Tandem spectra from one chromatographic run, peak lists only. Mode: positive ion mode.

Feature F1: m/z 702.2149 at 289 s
702.2123(100); 371.1010(38); 355.0700(33); 429.0879(27); 445.1208(27); 341.0175(12); 667.1729(9); 223.0640(8); 281.0519(8); 297.0819(6); 266.9992(5); 519.1310(2); 315.0911(2); 463.1331(2).

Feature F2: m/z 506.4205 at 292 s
506.4185(100); 88.1131(73); 489.3073(14); 377.1832(6); 116.1440(4).

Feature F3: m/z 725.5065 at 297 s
725.5172(100); 335.1262(34); 413.2661(29); 101.1080(6); 621.2897(4); 708.5086(3); 100.1156(2); 665.9390(2); 665.3928(2); 663.5408(2); 645.2318(2).

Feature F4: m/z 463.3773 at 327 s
463.3780(100); 165.0899(38); 193.0867(19); 211.0935(10); 301.1374(8); 446.1191(8); 338.3400(7); 402.9549(4); 149.0957(4); 338.3601(3); 256.2760(3); 325.9898(2); 147.0794(2); 107.0881(2); 342.0192(2); 337.1786(2).

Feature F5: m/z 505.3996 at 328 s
505.3926(100); 59.0637(16); 496.8848(2); 447.3518(2); 392.2840(1).

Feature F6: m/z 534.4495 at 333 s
534.4529(100); 517.3455(54); 88.1129(42); 475.2955(15); 363.1675(11); 397.0418(8); 419.2219(7); 363.1865(4); 307.1101(4); 239.1255(3); 499.3952(3); 474.2868(3).

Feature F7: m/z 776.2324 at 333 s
776.2261(100); 371.1014(31); 355.0721(23); 445.1177(17); 429.0870(12); 341.0157(10); 741.1899(8); 503.0979(8); 297.0845(8); 266.9981(6); 741.2215(5); 503.1217(4); 281.0489(4); 741.1606(4); 519.1375(3); 415.0211(2); 223.0601(2); 281.0666(1).

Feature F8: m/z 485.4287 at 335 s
485.4271(100); 59.0636(22).

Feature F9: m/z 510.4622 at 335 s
510.4614(100); 59.0639(15); 469.3318(11); 184.0712(2); 452.4134(1); 469.3083(1); 492.2393(1); 493.4598(1); 119.0281(1); 184.0776(1).

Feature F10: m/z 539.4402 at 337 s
539.4440(100); 88.1129(19); 59.0628(14); 522.4029(6); 452.4160(3); 252.1284(2); 261.1104(2); 149.0991(1).

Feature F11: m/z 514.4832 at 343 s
88.1131(100); 413.2623(86); 497.4387(25); 227.0930(15); 512.8428(11); 479.4157(11); 465.3638(11); 247.1265(10); 328.2068(9); 479.3555(8); 479.3730(8); 413.2925(8); 394.3021(7); 479.2427(5); 113.0591(5); 441.3261(5); 59.0627(5); 301.1421(4); 125.0242(4).

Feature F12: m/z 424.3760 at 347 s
424.3792(100); 172.0964(22); 133.0891(9); 407.3253(9); 90.0169(4); 239.1457(4).

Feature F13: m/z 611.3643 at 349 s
611.3615(100); 499.2410(27); 555.2995(27); 555.2707(5); 443.1941(3); 355.0724(2); 356.0758(2); 387.1011(2); 443.1640(2); 594.4547(1); 59.0640(1); 443.1843(1); 387.1206(1).

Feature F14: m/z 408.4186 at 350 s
149.0231(100); 391.2848(82); 408.4213(32); 167.0328(18); 279.1582(12); 326.3412(7); 261.1500(5).

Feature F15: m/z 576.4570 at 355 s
520.3974(100); 576.4518(93); 280.1611(11); 502.3926(10); 279.1580(9); 250.1047(7); 281.1641(6); 149.0223(5); 433.3250(5); 268.1162(4).

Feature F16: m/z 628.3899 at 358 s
611.3632(100); 499.2385(29); 555.2995(28); 628.3877(8); 443.1783(5).

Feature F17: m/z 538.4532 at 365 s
521.3861(100); 59.0640(90); 251.0889(81); 521.4799(67); 480.2701(59); 503.4520(55); 521.4238(44); 521.5367(44); 503.1068(44); 503.4108(44); 207.0329(35); 281.0460(33); 283.0658(25); 521.1435(22); 223.0620(22); 480.2602(21); 480.2798(21); 417.0280(20); 413.2807(20); 88.1146(18); 480.2411(16); 118.0708(16); 81.0754(13); 148.0773(12); 521.1838(11); 520.4397(11); 478.3839(11); 476.0806(11).

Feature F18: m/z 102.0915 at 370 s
102.0927(100); 60.0476(96); 60.0840(24).

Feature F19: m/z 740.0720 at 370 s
680.5002(100); 556.5070(70); 681.4987(28); 740.0673(14); 557.5071(12).

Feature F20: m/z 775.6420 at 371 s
717.5911(100); 775.6385(24); 184.0729(16).

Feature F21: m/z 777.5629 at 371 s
719.5963(100); 718.5897(17); 777.5585(12); 184.0723(11); 739.5756(9); 747.5550(6); 185.0753(4).

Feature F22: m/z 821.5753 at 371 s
821.5696(100); 739.5699(91); 680.4944(26); 556.4976(8).

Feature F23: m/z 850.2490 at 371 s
850.2417(100); 355.0696(39); 371.0949(31); 445.1262(23); 281.0507(14); 429.0851(13); 341.0170(13); 815.2234(9); 503.1223(7); 815.2555(7); 815.1859(4); 519.1465(3); 739.5582(3); 718.5822(2); 415.0282(2); 577.1282(2); 791.5038(2); 221.0812(2).

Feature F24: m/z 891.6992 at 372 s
891.6932(100); 717.5892(78); 184.0725(11).

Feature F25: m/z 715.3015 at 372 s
184.0662(100).

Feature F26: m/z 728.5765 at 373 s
717.5922(100); 728.5751(46); 680.5029(33); 184.0721(23); 556.5020(5); 699.0566(5).

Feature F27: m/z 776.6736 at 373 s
718.5936(100); 184.0723(13); 717.5942(9).

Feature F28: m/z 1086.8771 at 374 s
717.5988(100); 1086.8701(85); 739.5782(59); 740.5750(34); 717.5580(13); 717.5759(13); 680.5109(6); 184.0660(6).

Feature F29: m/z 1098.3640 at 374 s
1098.3617(100); 739.5744(85); 740.5768(35); 740.5440(11); 556.4974(8); 680.4858(6); 681.4988(5); 680.5040(4).

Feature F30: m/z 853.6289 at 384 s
853.6334(100); 579.5314(11); 580.5325(8); 766.5102(4); 580.5572(4); 795.5245(3); 103.0877(3); 793.4783(3); 836.6761(2); 752.5413(2); 793.5155(2); 795.5002(2); 274.9843(1); 766.5380(1); 582.5251(1); 790.4872(1); 292.2369(1); 102.1300(1); 737.4556(1).

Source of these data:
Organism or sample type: Mus musculus
Run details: run type: standard; material: lipid standards; strain: C57BL/6
Data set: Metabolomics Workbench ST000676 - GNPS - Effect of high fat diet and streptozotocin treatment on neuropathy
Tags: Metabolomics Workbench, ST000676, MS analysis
